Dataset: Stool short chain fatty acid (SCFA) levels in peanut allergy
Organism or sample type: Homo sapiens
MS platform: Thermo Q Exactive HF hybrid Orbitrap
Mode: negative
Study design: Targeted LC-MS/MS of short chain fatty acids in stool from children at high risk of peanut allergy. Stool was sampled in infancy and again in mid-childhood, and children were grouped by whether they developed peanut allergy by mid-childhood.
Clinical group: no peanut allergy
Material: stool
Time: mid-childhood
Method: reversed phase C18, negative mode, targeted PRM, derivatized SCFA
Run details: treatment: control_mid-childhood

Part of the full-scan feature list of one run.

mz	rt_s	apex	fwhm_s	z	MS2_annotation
189.041	283	6.6e4	79	-
230.068	283	6.2e4	52	-
211.083	283	6.0e4	78	-
260.079	283	5.3e4	49	-
219.052	283	5.0e4	43	-
195.088	283	4.8e4	76	-
218.068	283	9.5e4	79	-
206.068	283	8.4e4	79	-
237.063	283	7.1e4	54	-
192.041	283	5.4e4	48	-
156.041	283	8.8e4	51	-
161.011	283	7.8e4	50	-
207.052	283	7.2e4	47	-
262.095	283	6.3e4	45	-
193.073	283	2.0e5	77	1
170.056	283	1.3e5	61	-
165.041	283	1.1e5	59	-
217.073	283	9.5e4	79	-
177.041	283	9.0e4	59	-
190.062	283	8.2e4	59	-
185.046	283	5.0e4	55	-
181.072	284	8.7e4	58	-
248.079	284	7.6e4	57	-
198.052	284	6.0e4	53	-
235.084	284	7.3e4	48	-
233.068	284	6.4e4	51	-
250.095	284	6.3e4	50	-
176.046	286	1.4e5	60	-
155.991	287	1.1e5	72	-
244.084	288	7.3e4	78	-
251.079	288	6.0e4	51	-
159.030	288	6.6e4	76	-
156.975	288	5.4e4	47	-
443.010	291	7.1e4	6	-
206.057	291	4.9e4	47	-
441.013	291	8.2e4	5	-
210.052	293	1.4e5	7	-
158.035	296	6.2e4	53	-
224.067	296	6.1e4	9	-
154.025	296	5.9e4	51	-
214.833	303	6.4e4	88	-
199.062	307	5.5e4	88	-
264.076	319	5.9e4	5	-
263.079	319	4.6e6	6	1
331.066	319	2.7e5	5	1
321.037	319	5.0e4	5	-
247.084	319	1.7e5	6	-
361.046	319	6.7e4	5	-
299.055	320	1.1e5	5	-
249.099	320	6.4e4	7	-
187.006	331	9.0e4	69	-
208.072	337	9.8e4	8	-
224.067	337	1.7e6	5	1	C9H10N3O4-
292.055	337	7.2e4	5	-
180.041	340	7.5e5	10	1
252.063	345	2.6e5	6	-
197.026	349	7.7e4	2	-
197.027	350	9.5e4	2	-
265.063	352	1.1e5	6	-
297.001	352	5.8e4	7	-
178.025	352	5.5e4	6	-
181.080	353	3.8e5	7	1
234.056	353	1.3e5	6	-
260.072	353	1.1e5	6	-
196.067	353	9.7e4	7	-
266.071	353	5.6e4	7	-
182.921	353	5.2e4	3	-
299.001	353	5.2e4	7	-
153.052	353	5.1e4	4	-
236.053	353	5.0e4	6	-
183.096	353	5.6e4	6	-
198.073	353	3.1e5	6	-
341.998	353	8.9e4	6	-
409.986	353	7.9e4	6	-
197.075	354	2.8e7	7	1
233.052	354	1.4e6	6	-
180.923	354	1.1e5	14	-
215.868	354	7.7e4	9	-
205.937	354	7.6e4	11	-
194.057	354	9.8e6	7	1
230.034	354	4.6e5	6	1	C8H9ClN3O3-
235.049	354	4.5e5	6	-
209.833	354	8.9e4	92	-
321.941	354	5.7e4	6	-
196.069	354	2.1e5	7	-
195.054	354	1.1e5	6	-
330.094	354	2.0e5	5	1
176.057	354	1.0e5	4	-
180.077	354	9.1e4	15	-
200.067	354	8.1e4	4	-
262.044	354	5.0e4	6	-
173.083	354	4.9e4	5	-
284.089	355	8.9e4	5	1
193.049	355	6.7e4	6	-
178.061	355	3.2e5	11	-
206.056	355	1.2e5	5	-
248.079	355	6.0e4	4	-
320.066	356	4.8e4	4	-
212.834	356	7.9e4	93	-
197.125	358	6.9e4	5	-
197.027	358	6.5e4	2	-
233.953	375	6.6e4	5	-
353.147	375	6.4e4	5	-
205.936	386	7.1e4	161	-
257.068	387	1.3e5	5	1
264.063	398	9.0e4	5	-
167.836	399	5.0e4	24	-
234.052	410	8.7e4	5	-
192.928	411	1.6e5	71	-
268.094	411	8.6e4	5	-
314.100	412	9.9e4	5	1
187.097	413	1.0e5	28	-
282.129	417	6.2e4	7	-
210.078	418	5.6e4	9	-
206.057	419	6.2e4	5	-
205.839	420	2.7e5	87	-
207.836	420	2.6e5	87	-
164.947	421	1.6e5	144	-
217.865	421	5.3e4	87	-
205.937	421	6.3e4	30	-
180.923	422	1.1e5	10	-
309.995	422	7.5e4	5	-
310.931	422	7.1e4	226	-
282.099	422	6.1e4	6	-
339.966	422	5.0e4	4	-
251.078	422	8.3e5	5	-
197.109	422	4.0e5	6	-
276.100	422	2.3e5	5	-
281.092	422	1.9e5	5	1
259.110	422	6.4e4	4	-
213.104	422	4.2e7	6	1
214.101	422	4.8e5	6	-
311.081	422	5.5e4	5	-
249.081	423	2.5e6	5	1
199.124	423	9.7e4	5	-
252.081	423	9.3e4	3	-
337.969	423	8.9e4	5	-
311.072	423	5.8e4	5	-
198.112	423	5.4e4	5	-
297.136	423	5.0e4	5	-
212.098	423	1.1e6	6	-
358.027	423	9.9e4	6	-
427.216	423	8.9e4	4	-
426.014	423	7.5e4	6	-
248.075	423	6.0e4	5	-
311.993	423	5.6e4	6	-
315.029	423	7.6e4	5	-
215.104	423	6.0e4	6	-
173.046	424	1.8e5	3	-
201.078	424	1.5e5	2	-
177.041	424	1.0e5	3	-
241.084	424	9.1e4	2	-
221.067	424	8.6e4	1	-
199.062	424	8.6e4	3	-
259.095	424	8.5e4	2	-
185.046	424	7.9e4	1	-
172.051	424	7.1e4	2	-
158.035	424	6.9e4	1	-
250.094	424	6.7e4	1	-
258.100	424	6.6e4	2	-
210.078	424	6.3e4	2	-
197.067	424	6.3e4	1	-
273.111	424	6.2e4	1	-
237.099	424	5.8e4	2	-
240.089	424	5.7e4	2	-
233.068	424	5.7e4	2	-
189.041	424	5.6e4	2	-
262.095	424	5.5e4	2	-
253.084	424	5.3e4	1	-
184.028	424	5.3e4	1	-
211.084	424	5.3e4	1	-
227.068	424	5.2e4	1	-
257.079	424	5.1e4	2	-
267.100	424	5.1e4	3	-
285.111	424	5.0e4	2	-
163.050	424	4.8e4	2	-
231.099	424	4.8e4	3	-
213.047	424	1.8e5	5	1
208.072	425	4.5e6	5	1
209.076	425	4.6e5	5	-
244.049	425	2.2e5	5	1
192.077	426	9.9e4	6	-
210.079	426	5.4e4	2	-
258.100	435	5.6e4	2	-
341.089	440	7.9e4	5	1
266.078	448	2.8e5	5	1
234.052	448	1.1e5	5	1
260.044	449	1.6e5	4	-
306.050	449	6.8e4	4	-
296.144	452	1.5e5	5	1
272.035	453	9.7e4	5	-
262.095	456	5.3e4	11	-
220.072	475	7.1e4	8	-
265.926	476	5.4e4	5	-
284.071	477	6.0e4	5	1
252.099	479	1.3e5	5	-
321.121	482	6.2e4	6	-
225.089	489	1.1e5	15	-
170.056	489	1.4e5	13	-
173.056	489	5.7e4	16	-
202.073	490	4.4e5	7	-
191.057	490	3.6e5	7	-
212.094	490	1.2e5	8	-
287.126	490	7.0e4	7	-
261.099	490	4.9e4	12	-
225.107	492	6.3e7	6	1
226.104	492	6.2e5	6	-
209.112	492	6.1e5	6	1
451.222	492	2.3e5	4	-
487.199	492	9.3e4	3	-
339.100	492	6.3e4	3	-
157.051	492	6.1e5	8	-
161.046	492	5.1e5	8	-
189.078	492	5.0e5	8	1
162.066	492	4.7e5	8	-
186.078	492	4.6e5	8	-
202.073	492	4.3e5	2	-
172.062	492	3.5e5	8	1
232.084	492	2.6e5	8	-
151.062	492	2.6e5	8	-
184.062	492	2.5e5	8	-
218.068	492	2.5e5	2	-
203.057	492	2.1e5	8	-
219.089	492	2.1e5	3	-
176.046	492	2.1e5	8	-
207.088	492	1.9e5	3	-
244.084	492	1.9e5	8	-
151.050	492	1.8e5	8	-
169.051	492	1.8e5	7	-
246.100	492	1.7e5	8	-
190.062	492	1.7e5	7	-
259.095	492	1.7e5	8	-
170.056	492	1.7e5	2	-
158.035	492	1.7e5	7	1
181.072	492	1.6e5	8	-
180.077	492	1.5e5	8	-
271.095	492	1.5e5	7	-
178.073	492	1.5e5	8	-
223.084	492	1.5e5	10	-
172.051	492	1.5e5	3	-
226.073	492	1.4e5	8	-
164.057	492	1.4e5	8	-
159.030	492	1.3e5	7	-
235.083	492	1.3e5	8	-
253.084	492	1.3e5	3	-
231.088	492	1.3e5	7	-
248.079	492	1.3e5	3	-
162.030	492	1.2e5	8	-
189.041	492	1.2e5	3	-
197.068	492	1.2e5	3	-
200.067	492	1.1e5	8	-
233.068	492	1.1e5	2	-
236.079	492	1.1e5	8	-
180.041	492	1.1e5	10	-
192.088	492	1.1e5	3	-
215.057	492	1.1e5	3	-
256.084	492	1.1e5	3	-
168.041	492	1.1e5	8	-
185.046	492	1.1e5	13	-
163.050	492	1.1e5	3	-
215.094	492	1.1e5	8	-
298.106	492	1.0e5	8	-
245.079	492	1.0e5	7	-
188.094	492	9.9e4	8	-
167.045	492	9.7e4	6	-
212.057	492	9.7e4	9	-
239.078	492	9.6e4	2	-
170.046	492	9.5e4	8	-
194.068	492	9.1e4	7	-
157.061	492	8.7e4	8	-
277.106	492	8.4e4	5	-
165.066	492	8.4e4	6	-
182.047	492	7.8e4	9	-
186.067	492	7.7e4	9	-
260.115	492	7.5e4	4	-
233.079	492	7.3e4	7	-
264.110	492	7.3e4	7	-
187.073	492	7.1e4	6	-
222.100	492	7.0e4	8	-
328.117	492	7.0e4	5	-
204.052	492	6.9e4	8	-
299.126	492	6.9e4	3	-
279.100	492	6.9e4	3	-
249.099	492	6.9e4	10	-
251.105	492	6.7e4	6	-
254.105	492	6.5e4	5	-
155.056	492	6.4e4	12	-
276.110	492	6.2e4	9	-
206.057	492	6.1e4	12	-
197.083	492	6.0e4	12	-
197.046	492	5.8e4	4	-
156.040	492	5.8e4	3	-
188.023	492	5.7e4	8	-
302.101	492	5.4e4	8	-
198.052	492	5.4e4	3	-
214.110	492	5.2e4	8	-
314.101	492	5.2e4	4	-
243.089	492	5.1e4	8	-
272.079	492	5.1e4	5	-
185.056	492	5.1e4	6	-
215.105	492	5.1e4	8	-
174.030	492	5.0e4	3	-
283.106	492	5.0e4	7	-
192.041	492	4.9e4	11	-
184.051	492	4.9e4	8	-
295.106	492	4.9e4	6	-
221.068	493	1.4e5	8	-
269.116	493	9.2e4	3	-
283.095	493	8.7e4	5	-
174.041	493	8.6e4	8	-
275.090	493	8.1e4	3	-
257.079	493	7.7e4	8	-
260.079	493	7.1e4	3	-
303.121	493	6.5e4	5	-
326.137	493	5.7e4	5	-
284.090	493	5.5e4	10	-
222.079	493	5.1e4	8	-
293.095	494	2.7e5	5	-
224.100	494	1.6e5	5	-
349.972	494	5.9e4	4	-
316.948	494	4.8e4	39	-
261.084	494	3.5e6	5	1
225.048	494	4.0e5	3	-
288.103	494	3.0e5	2	-
211.128	494	1.7e5	6	-
321.998	494	1.1e5	5	-
180.923	494	9.1e4	11	-
323.996	494	6.8e4	5	-
339.088	494	6.7e4	5	-
296.144	494	6.5e4	4	-
227.107	494	5.4e4	6	-
224.101	495	1.4e5	2	-
157.051	496	5.3e5	4	-
296.126	496	6.9e4	2	-
297.111	496	5.5e4	2	-
229.132	497	1.3e5	5	-
266.090	497	4.8e4	12	-
254.060	498	1.1e5	4	-
190.928	498	2.8e5	58	-
271.113	498	9.3e4	6	-
261.084	498	3.4e6	4	1
225.166	498	4.8e5	2	1
288.103	498	3.0e5	4	-
451.222	498	2.5e5	4	-
203.939	498	2.4e5	13	-
248.960	498	1.3e5	281	-
221.800	498	1.2e5	5	-
207.836	498	9.8e4	5	-
321.998	498	9.5e4	4	-
205.937	498	8.7e4	5	-
487.199	498	8.0e4	3	-
325.032	498	7.1e4	5	-
323.996	498	6.6e4	4	-
339.100	498	5.1e4	1	-
309.140	499	8.4e4	6	-
327.033	499	8.2e4	5	-
323.084	499	8.1e4	6	-
323.075	499	7.1e4	6	-
344.125	499	5.9e4	5	-
157.051	499	6.3e5	2	-
206.093	499	8.3e4	6	-
187.073	499	7.9e4	3	-
272.116	499	6.7e4	5	-
224.094	499	6.5e4	4	-
194.973	500	4.9e5	15	-
225.046	500	4.5e5	6	-
225.168	500	2.9e5	4	-
438.017	500	7.6e4	6	-
199.039	500	5.0e4	9	-
258.065	500	2.7e5	4	1
403.101	500	1.4e5	5	-
370.030	500	1.2e5	6	-
222.088	501	5.6e6	5	1	C10H12N3O3-
226.049	501	6.6e4	4	-
290.090	501	4.9e4	4	-
187.073	503	5.7e4	3	-
173.056	503	5.5e4	9	-
187.073	505	5.4e4	1	-
325.094	507	5.6e4	4	-
187.073	510	6.2e4	3	-
316.198	512	8.1e4	4	-
187.073	513	5.9e4	4	-
417.117	514	9.4e4	5	-
205.839	519	7.9e4	3	-
187.073	520	5.4e4	3	-
207.836	522	7.0e4	3	-
205.937	522	5.6e4	14	-
197.807	522	5.0e4	3	-
187.073	523	8.4e4	2	-
329.137	523	4.9e4	6	-
187.073	526	5.6e4	3	-
310.160	527	7.4e4	5	-
387.106	527	3.4e5	5	-
187.073	528	6.6e4	4	-
174.030	528	4.9e4	9	-
388.109	528	6.2e4	6	-
187.073	530	6.5e4	3	-
205.839	532	6.1e4	3	-
187.073	534	5.7e4	4	-
165.978	538	7.9e4	4	-
